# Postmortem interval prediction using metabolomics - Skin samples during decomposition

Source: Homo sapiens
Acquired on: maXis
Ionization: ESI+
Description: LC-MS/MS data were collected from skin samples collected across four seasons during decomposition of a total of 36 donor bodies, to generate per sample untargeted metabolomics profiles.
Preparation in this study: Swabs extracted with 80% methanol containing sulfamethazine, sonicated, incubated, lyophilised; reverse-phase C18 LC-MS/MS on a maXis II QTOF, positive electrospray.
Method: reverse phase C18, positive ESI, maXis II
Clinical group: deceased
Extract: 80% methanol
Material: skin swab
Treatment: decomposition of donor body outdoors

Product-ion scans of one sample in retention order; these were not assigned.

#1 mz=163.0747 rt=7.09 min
105.037|351,163.077|999

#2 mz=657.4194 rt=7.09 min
95.088|152,98.988|157,99.084|180,195.126|162,197.112|185,203.097|162,215.144|188,221.145|247,224.155|149,227.196|206,228.211|198,256.244|144,283.155|139,307.107|142,309.152|185,323.222|142,337.102|209,338.828|139,345.207|193,353.267|149,359.220|173,451.235|317,519.278|183,527.305|170,570.320|142,573.351|147,655.400|237,657.424|999

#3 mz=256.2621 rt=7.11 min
85.101|196,95.089|159,97.099|424,98.072|154,101.055|159,101.095|159,113.096|185,121.104|168,135.116|276,137.133|165,139.114|154,140.146|140,141.160|157,143.104|410,164.138|151,167.143|145,171.138|509,181.115|202,181.163|239,182.172|194,195.135|140,195.166|142,213.147|142,219.211|999,237.223|931,238.227|145,239.133|165,239.153|219

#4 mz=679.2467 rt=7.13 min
127.106|24,227.212|54,245.081|21,321.164|21,325.180|34,326.198|24,337.098|422,337.993|21,338.107|162,351.270|30,352.265|45,365.130|999,366.061|37,366.135|244,367.135|29,395.247|28,399.214|22,401.236|20,427.306|20,440.237|21,501.266|20,597.934|33,677.252|24,677.444|64,677.499|32

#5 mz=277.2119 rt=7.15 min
85.100|344,94.068|465,161.133|396,233.135|319,273.143|999

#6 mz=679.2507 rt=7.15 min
98.984|96,211.108|39,239.135|22,337.051|36,337.101|552,338.106|121,339.111|31,351.262|190,365.134|999,366.140|261,367.136|76,677.406|36

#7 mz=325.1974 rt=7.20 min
95.089|65,98.988|112,125.099|86,127.137|65,135.073|55,135.103|48,141.117|102,144.979|76,163.122|82,167.145|42,175.134|57,212.005|72,281.026|64,289.213|60,291.234|90,308.224|80,325.197|999

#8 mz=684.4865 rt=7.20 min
98.974|60,124.075|62,151.110|61,171.136|439,189.097|78,209.131|67,211.106|99,215.155|67,227.199|91,228.196|71,239.147|72,251.011|70,255.224|189,269.204|70,269.251|214,313.252|60,337.100|999,338.080|114,338.109|147,339.120|62,353.264|86,366.139|248,367.143|91,368.145|70,380.131|60,681.380|69,682.444|72,684.479|284

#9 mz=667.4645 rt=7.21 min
98.984|639,144.111|259,149.043|218,171.139|659,172.144|218,199.160|320,211.109|275,215.061|230,255.210|235,255.228|226,271.205|251,319.229|230,321.231|239,325.192|785,326.213|226,337.110|340,351.207|214,351.265|740,352.268|267,365.136|999,366.146|259,368.302|299,400.236|243,411.091|210,523.347|210,609.335|243,664.426|882,665.442|554

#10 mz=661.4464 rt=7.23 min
164.164|28,226.219|28,227.211|45,249.112|25,264.163|31,283.293|27,301.216|25,303.193|27,307.154|32,337.108|85,338.112|35,345.242|40,351.233|30,351.266|35,365.128|24,379.272|140,380.285|29,449.284|28,499.346|29,645.436|32,658.389|29,658.470|111,658.514|38,659.408|63,659.453|60,659.488|103,659.597|27,661.449|999

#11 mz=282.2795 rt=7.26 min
97.066|434,107.088|484,121.106|575,169.139|131,177.143|736,181.157|303,185.090|202,191.184|424,199.147|444,217.044|605,227.206|403,240.285|363,247.249|454,248.124|535,263.215|474,265.149|757,265.260|999

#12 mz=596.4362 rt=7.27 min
133.086|23,171.138|999,172.139|93,215.160|26,227.203|63,255.194|32,255.230|61,256.236|44,269.224|28,337.105|34,431.250|23,535.365|20,593.492|24,596.439|385

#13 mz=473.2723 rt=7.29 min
113.023|185,114.103|107,165.128|96,166.995|94,175.021|120,191.168|105,194.995|98,199.138|91,212.116|157,231.010|152,234.082|93,241.026|94,261.114|112,271.218|96,285.253|100,287.086|103,298.272|107,315.129|93,316.070|107,316.100|115,343.104|98,343.138|133,350.283|98,371.213|234,372.149|107,400.329|112,425.214|127,471.318|999

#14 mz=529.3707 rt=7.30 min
99.045|44,135.074|50,166.029|56,177.093|44,183.109|56,187.105|51,198.146|65,221.145|57,227.126|67,227.187|73,233.075|40,249.083|46,253.147|48,255.141|41,261.166|39,276.211|46,308.299|79,309.179|40,309.285|51,339.297|44,357.202|40,397.268|46,439.191|40,483.341|51,498.316|53,527.307|64,527.353|182,529.367|999

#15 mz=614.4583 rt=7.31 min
89.034|5,105.074|6,163.089|5,227.205|9,228.197|6,261.060|5,261.107|9,291.062|5,305.099|6,305.157|9,306.164|6,315.205|6,317.178|5,317.212|5,335.133|11,335.168|14,335.765|6,337.106|7,561.343|5,594.485|6,611.397|12,611.415|11,612.416|12,614.456|999

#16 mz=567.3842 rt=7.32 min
115.090|85,172.130|82,206.157|109,209.071|85,227.180|103,229.141|104,241.032|114,261.123|100,271.230|91,276.145|94,283.246|161,284.273|103,309.212|88,310.311|431,311.313|181,312.320|86,325.198|86,367.260|83,377.236|100,445.184|94,548.329|104,548.421|107,548.448|101,550.441|83,564.415|85,565.294|101,565.349|114,567.383|999

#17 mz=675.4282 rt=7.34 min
96.090|68,107.047|57,131.066|64,153.092|77,190.132|53,195.093|56,217.105|62,221.135|72,227.208|66,255.050|76,255.177|52,255.238|62,259.114|68,316.148|55,337.103|803,365.044|78,365.132|999,366.141|68,373.206|68,382.240|76,395.214|56,401.253|55,438.288|66,499.789|65,660.434|77,672.396|79,673.444|175,675.432|541

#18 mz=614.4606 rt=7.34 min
171.126|150,172.040|214,173.130|185,185.122|217,235.131|137,240.151|233,243.146|153,255.236|440,256.231|310,259.136|153,260.194|191,261.106|472,262.089|169,283.151|182,283.253|220,319.183|153,337.089|182,394.196|156,411.302|166,417.235|147,452.227|144,496.326|169,504.239|172,533.307|211,611.316|179,611.409|980,612.400|757,614.456|999

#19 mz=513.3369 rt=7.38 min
107.053|37,163.114|27,207.105|28,213.136|25,214.157|24,221.120|26,227.196|32,231.070|22,234.156|26,256.219|40,258.293|20,279.275|21,287.124|27,301.113|36,313.279|27,383.148|21,413.174|22,441.202|38,441.240|25,441.288|70,450.303|21,451.305|22,452.327|20,472.084|26,478.492|33,494.375|29,509.350|27,513.334|999

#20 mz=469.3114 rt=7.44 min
95.043|264,113.064|198,133.091|264,141.092|225,154.061|177,165.017|156,211.132|274,227.211|305,250.137|125,251.121|142,261.108|132,267.093|208,283.252|184,293.209|187,293.335|114,294.192|111,311.256|128,327.076|194,339.057|132,366.243|201,393.191|208,439.356|111,450.359|125,451.325|205,467.190|118,467.273|420,467.339|170,469.317|999

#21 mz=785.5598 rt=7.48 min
98.979|96,133.088|161,149.054|82,171.121|93,178.122|91,205.015|79,283.186|96,283.259|999,284.264|182,301.131|86,309.193|79,310.192|81,366.182|82,415.350|154,503.241|82,557.299|98,593.840|82,719.375|100,719.454|483,719.496|869,720.381|83,720.473|226,721.459|90,721.511|105,765.482|87,782.517|104,782.939|98,785.570|229

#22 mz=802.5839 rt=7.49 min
117.093|70,177.084|91,177.099|138,247.099|73,283.258|999,284.265|109,309.203|73,329.193|61,338.110|89,349.197|99,371.319|84,430.262|121,434.362|70,445.229|77,451.336|86,520.268|75,570.272|94,594.358|64,719.293|70,719.449|77,719.494|144,741.471|64,741.529|276,742.569|70,753.417|70,785.512|67,800.499|84,802.580|235

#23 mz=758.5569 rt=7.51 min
89.060|70,133.087|55,177.095|51,211.108|57,223.179|49,260.127|75,283.156|48,283.213|149,283.264|999,284.190|48,284.264|193,285.271|62,309.096|50,311.131|51,327.280|48,337.089|49,353.208|45,393.163|49,405.194|53,410.279|59,675.331|61,697.389|80,697.485|71,697.536|155,698.502|140,713.946|58,741.480|57,758.555|420

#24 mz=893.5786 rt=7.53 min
107.089|29,140.968|31,143.087|28,172.131|32,183.018|33,199.142|31,199.162|28,219.142|24,225.128|31,230.139|28,252.126|29,255.227|28,256.239|32,284.128|25,284.290|29,333.187|34,353.944|32,371.208|34,408.204|35,495.266|35,550.313|28,593.314|45,805.506|28,874.454|38,889.522|24,891.555|40,891.617|66,893.577|999

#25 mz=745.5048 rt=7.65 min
115.111|19,118.069|21,171.138|37,184.077|17,200.124|18,200.178|37,227.196|26,255.223|18,283.265|21,309.283|27,365.119|16,372.255|19,401.206|20,463.253|17,511.397|21,529.338|23,571.466|22,709.462|16,741.481|35,742.027|18,742.327|23,742.360|23,742.483|97,743.326|39,743.396|23,743.463|62,743.502|93,745.505|999

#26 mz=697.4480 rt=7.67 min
171.138|999,172.141|140,199.169|944,200.171|100,283.265|27,309.280|68,695.493|27,697.448|510

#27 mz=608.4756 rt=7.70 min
133.091|59,177.116|34,178.123|22,261.124|24,283.200|23,283.261|145,284.281|22,288.114|25,297.240|24,298.264|25,309.273|999,310.284|312,317.204|25,327.242|24,337.110|31,418.272|32,547.428|36,565.340|26,591.177|24,591.396|49,591.444|150,592.413|50,592.444|38,605.366|64,605.402|34,606.262|25,606.847|24,608.476|741

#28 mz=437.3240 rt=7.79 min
80.951|271,117.006|143,125.060|132,125.082|155,165.124|128,189.171|109,201.167|75,211.103|166,227.206|196,245.194|124,265.216|53,280.225|143,284.262|162,307.114|204,321.333|189,349.258|106,394.291|143,417.382|113,421.357|94,435.297|132,437.320|999

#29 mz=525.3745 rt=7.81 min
137.135|34,175.044|43,189.128|45,205.080|58,208.136|44,219.135|60,227.120|80,228.118|54,245.140|184,254.205|32,264.235|32,283.227|40,301.194|31,339.269|119,339.292|135,365.138|60,367.237|35,405.305|32,451.315|45,455.270|34,473.551|37,479.098|39,509.379|149,510.374|45,522.326|52,523.297|97,523.368|57,525.377|999

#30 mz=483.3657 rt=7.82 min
97.101|68,165.094|87,171.104|99,183.112|32,201.142|115,207.086|67,227.201|94,242.095|25,255.236|49,284.104|66,298.196|43,299.086|31,311.229|52,431.251|60,463.355|46,465.350|95,466.333|68,481.350|999,483.368|208

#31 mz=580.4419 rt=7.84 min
133.071|119,163.069|113,169.081|111,171.114|189,171.136|999,172.143|195,180.985|109,199.164|561,200.160|144,227.172|129,227.203|212,245.138|105,255.216|123,259.062|136,261.079|113,262.991|162,277.901|99,284.264|121,297.255|323,297.282|236,298.267|154,299.155|218,307.226|117,337.113|148,368.355|134,563.378|177,577.348|140,580.440|467

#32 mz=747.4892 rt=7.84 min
98.984|49,123.069|58,139.147|55,184.067|40,214.098|42,221.120|51,227.205|104,229.115|44,235.022|46,245.139|56,246.099|55,255.180|40,255.237|41,274.882|45,337.199|41,365.139|276,366.138|153,371.309|77,400.979|50,559.792|46,715.504|41,743.473|87,744.464|120,744.504|114,745.356|40,745.502|225,745.547|100,747.490|999

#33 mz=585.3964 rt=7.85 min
101.062|22,121.067|23,169.081|22,171.108|18,227.134|18,227.209|18,237.001|20,263.135|21,283.200|20,283.269|29,301.171|22,345.060|26,379.296|19,401.147|18,413.251|32,425.359|18,427.337|19,442.274|22,552.368|24,565.424|21,582.364|22,582.410|48,582.454|43,582.872|27,583.368|42,583.439|39,583.869|20,585.393|999

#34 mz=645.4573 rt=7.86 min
107.084|92,108.901|92,133.097|106,139.108|114,237.026|90,244.212|74,246.103|74,247.233|77,261.106|118,263.011|85,264.119|74,265.164|76,267.125|155,267.156|176,269.194|68,283.265|82,297.254|64,303.223|110,317.180|69,337.099|74,382.188|69,392.763|84,557.359|87,628.432|89,642.262|72,642.467|127,643.380|89,645.464|999

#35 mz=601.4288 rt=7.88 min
175.108|139,177.102|149,214.134|119,221.138|134,228.229|132,235.105|134,255.229|127,299.197|134,317.153|132,323.062|132,331.165|152,341.082|127,342.302|127,346.182|134,365.080|199,365.115|196,365.140|129,375.195|124,406.413|162,427.345|137,457.220|132,459.283|119,469.210|117,470.347|124,499.133|119,582.337|127,597.403|152,601.423|999

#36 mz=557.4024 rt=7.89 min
169.140|24,172.153|33,181.077|25,182.144|23,195.124|31,227.160|17,227.199|20,255.226|30,283.155|21,311.306|21,312.249|17,313.244|24,326.136|31,353.309|25,393.191|21,407.150|21,519.283|24,534.269|20,537.387|18,538.371|25,538.441|17,541.377|20,549.442|22,555.286|19,555.363|39,555.418|33,555.473|20,557.398|999

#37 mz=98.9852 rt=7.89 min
98.985|999,99.367|11

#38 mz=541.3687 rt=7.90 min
139.070|24,164.141|25,165.058|23,171.062|27,199.168|20,226.217|26,250.227|20,255.094|23,256.250|21,259.014|18,259.079|42,260.064|17,265.156|16,284.252|24,300.169|15,437.344|20,469.316|45,471.320|17,514.723|16,522.410|18,535.105|18,538.351|41,538.435|19,538.827|27,539.313|21,539.352|32,539.834|20,541.367|999

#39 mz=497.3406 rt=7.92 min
98.978|8,163.135|9,171.143|17,177.080|9,184.180|6,201.177|6,203.187|8,212.231|8,227.179|8,227.202|15,228.209|9,248.171|7,254.243|7,263.246|7,265.197|6,266.253|6,269.229|6,283.270|6,312.303|12,328.201|6,339.285|12,349.697|6,425.273|13,455.366|11,494.374|15,495.331|6,495.382|9,497.343|999

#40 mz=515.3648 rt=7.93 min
161.130|104,171.138|232,175.078|186,189.138|184,191.175|157,199.176|135,202.126|109,203.144|128,225.152|106,227.199|312,239.133|119,241.129|196,245.148|138,260.158|109,283.037|123,293.043|167,311.017|143,311.286|133,327.270|104,378.133|116,416.285|128,435.328|104,497.372|148,499.337|106,512.421|106,513.274|138,513.364|500,515.362|999

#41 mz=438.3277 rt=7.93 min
98.901|64,98.984|999,99.117|33,100.989|195,152.054|67,155.129|75,170.117|78,198.128|81,239.111|98,239.144|273,240.154|61,241.135|58,257.155|22,341.287|42,365.211|107,379.259|60,379.305|455,380.262|79,380.303|224,380.356|25,381.307|92,394.347|57,397.272|82,401.246|58,401.287|45,421.371|83,436.348|36,438.329|60

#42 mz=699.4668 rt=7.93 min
132.079|49,190.112|60,227.192|71,255.233|54,282.260|46,311.300|84,321.292|66,323.272|48,325.164|51,327.204|55,329.175|84,337.098|85,365.034|60,380.273|67,400.182|69,401.278|59,448.300|57,449.353|46,456.356|56,464.289|47,493.277|57,495.163|50,527.319|49,583.376|58,696.526|77,697.419|74,697.501|66,699.465|999

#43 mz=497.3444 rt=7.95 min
95.030|33,111.083|49,141.094|48,150.057|52,193.086|38,199.164|41,207.012|52,223.130|39,228.082|47,230.145|39,241.144|56,252.166|34,255.205|43,257.235|34,275.108|33,278.815|28,284.179|39,311.289|46,428.331|32,453.316|31,479.346|35,481.388|31,491.464|46,494.311|36,494.807|164,495.298|51,495.815|36,497.341|999

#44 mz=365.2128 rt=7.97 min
91.075|13,93.066|14,95.111|18,105.082|12,109.131|13,119.109|27,133.127|16,145.139|26,157.135|13,159.155|13,175.188|12,177.199|11,219.257|9,226.172|6,241.245|9,243.158|8,252.929|14,257.283|26,259.302|10,263.091|12,271.306|12,313.377|11,325.335|9,325.914|10,363.358|8,365.214|999

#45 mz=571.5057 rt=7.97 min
165.052|125,166.132|47,167.064|45,183.029|56,183.067|162,189.190|54,193.063|46,210.993|55,211.054|42,213.209|44,239.072|49,257.081|543,258.094|67,273.064|55,284.332|53,311.325|93,313.162|103,321.287|41,369.157|45,369.228|98,370.245|53,397.334|46,425.302|48,443.312|139,444.290|83,499.397|181,569.531|137,571.500|999

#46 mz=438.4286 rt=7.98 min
98.925|127,99.003|999,101.006|100,117.025|197,159.010|119,177.123|197,199.170|138,211.152|111,217.227|122,239.187|470,240.055|46,240.183|130,252.948|111,257.196|40,257.274|46,295.326|184,311.280|84,311.374|146,313.235|86,313.378|197,377.393|116,379.332|89,379.372|899,393.298|159

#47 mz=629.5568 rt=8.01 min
100.134|53,117.118|59,123.046|41,125.082|55,163.114|49,164.133|54,227.244|44,228.215|47,233.123|38,255.289|44,276.304|46,279.278|46,283.314|45,284.239|45,295.191|50,305.231|41,305.276|35,317.255|38,363.227|61,376.287|45,403.349|52,423.340|35,441.344|43,459.465|38,471.363|38,515.448|37,627.513|65,629.559|999

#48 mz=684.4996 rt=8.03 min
172.124|59,198.089|80,227.181|75,256.156|50,269.172|56,283.241|58,283.262|60,304.039|57,313.272|75,340.072|66,365.141|57,375.197|61,393.338|51,406.127|100,406.227|56,462.337|109,479.171|57,483.274|59,488.651|52,506.285|56,512.343|59,536.008|57,540.406|62,585.221|61,598.952|57,599.937|86,681.438|76,684.499|999

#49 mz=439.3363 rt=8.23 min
87.041|39,98.938|109,98.984|726,103.055|127,189.132|76,198.184|121,239.074|86,297.247|84,351.333|113,379.199|62,379.296|199,380.295|70,401.242|101,401.300|109,406.280|49,439.338|999

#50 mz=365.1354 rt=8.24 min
98.955|88,163.068|61,171.139|75,199.008|60,320.296|51,338.339|85,363.130|69,365.131|999

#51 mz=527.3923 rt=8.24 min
93.071|73,135.083|95,150.105|56,189.111|41,201.159|57,227.128|228,244.114|62,245.135|95,330.890|48,341.309|61,367.054|34,437.316|57,451.295|58,463.388|49,465.992|34,469.245|34,469.357|36,508.433|31,509.353|45,511.382|110,512.409|34,522.486|88,525.380|75,527.389|999
